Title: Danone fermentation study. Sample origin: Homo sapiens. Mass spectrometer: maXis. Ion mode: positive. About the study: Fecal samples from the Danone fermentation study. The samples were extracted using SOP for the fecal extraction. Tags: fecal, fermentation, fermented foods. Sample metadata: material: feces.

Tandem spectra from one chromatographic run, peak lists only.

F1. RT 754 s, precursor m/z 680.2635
592.1901/28; 585.0995/32; 542.8467/28; 462.9031/26; 380.2898/27
366.1405/187; 365.1360/1000; 339.7659/35; 338.1026/116; 337.1051/535
312.7537/24; 192.8855/33; 149.0561/24; 140.0689/24

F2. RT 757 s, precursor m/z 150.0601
150.0623/1000; 145.0075/56; 140.9496/66; 134.0142/61; 132.0027/118
119.0511/74; 106.0333/71; 105.0326/716; 104.0071/86; 95.0485/59
90.9462/56; 78.0421/83

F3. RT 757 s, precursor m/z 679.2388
629.7173/48; 618.6839/33; 531.9016/36; 499.2800/36; 491.8740/36
367.1420/110; 366.1387/240; 365.3382/30; 365.1366/1000; 339.1095/84
338.1069/147; 337.1061/513; 310.9196/36; 244.1049/35

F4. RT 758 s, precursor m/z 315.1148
150.0635/120; 149.0595/1000; 105.0330/105

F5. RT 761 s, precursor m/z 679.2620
643.9126/23; 583.8679/27; 556.4041/23; 404.8071/24; 367.1418/49
366.1392/243; 365.1362/1000; 364.9221/22; 364.7905/24; 338.1093/101
337.1032/570; 313.0960/25; 295.8993/23; 97.0238/34

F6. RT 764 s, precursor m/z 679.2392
631.9868/37; 586.0315/34; 575.0586/39; 552.3451/39; 551.9882/36
550.9097/44; 465.6732/35; 454.3127/41; 371.0501/41; 366.1405/311
365.1352/1000; 365.0848/49; 338.1071/169; 337.1068/485

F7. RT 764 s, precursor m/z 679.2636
597.6535/29; 585.0057/39; 516.4793/53; 372.8440/32; 367.1473/35
366.1422/151; 365.1355/1000; 365.0802/40; 338.1078/83; 337.1042/442
300.9048/28; 257.2520/37; 149.0593/54; 114.1470/34

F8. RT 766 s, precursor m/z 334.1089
330.8465/33; 306.8899/21; 256.9424/24; 228.0638/21; 215.0005/25
176.9827/23; 160.9956/21; 150.0592/116; 149.0600/1000; 106.0379/27
105.0313/70

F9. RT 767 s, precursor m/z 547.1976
542.9986/37; 499.4166/35; 499.0232/38; 450.9993/34; 424.3083/35
407.8947/42; 343.0355/32; 338.1119/142; 337.1043/1000; 254.7357/42
234.0890/73; 233.0783/181; 231.1462/35; 177.9219/38

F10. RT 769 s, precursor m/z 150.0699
150.0663/620; 140.9471/65; 139.0278/49; 132.0035/94; 131.0930/52
122.0184/43; 108.9599/45; 105.0891/45; 105.0334/1000; 101.0821/56
89.0602/43; 89.0194/40; 77.0389/135

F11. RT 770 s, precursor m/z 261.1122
261.1084/1000; 249.0067/101; 238.9390/55; 224.0195/64; 215.0105/116
214.9181/73; 203.9287/83; 192.8904/55; 191.0045/58; 187.9861/122
161.9876/110; 125.0938/64; 105.0314/70; 101.0588/64

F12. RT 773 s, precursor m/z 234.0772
218.9844/368; 211.9864/241; 200.0026/241; 198.0155/230; 193.9317/276
192.9560/230; 182.9525/368; 164.9812/218; 160.9173/230; 135.0822/241
118.9409/299; 105.0329/1000; 98.9840/207

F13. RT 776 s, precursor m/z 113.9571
108.9566/322; 100.9423/69; 96.0805/77; 90.9467/1000

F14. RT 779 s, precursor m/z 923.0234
923.0132/1000; 789.9893/489; 677.9803/528; 565.9619/200; 453.9476/103
451.9532/100; 433.9494/92; 341.9376/97; 339.9436/80; 321.9310/226
319.9331/67; 250.9133/69; 248.9139/79; 247.9314/215

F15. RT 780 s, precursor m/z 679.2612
624.5806/31; 469.9317/40; 366.1419/204; 366.0383/30; 365.1353/1000
365.0789/39; 361.0689/29; 339.0936/51; 338.1043/66; 337.1055/453
334.1023/29; 318.8423/32; 163.0751/35; 106.0283/40
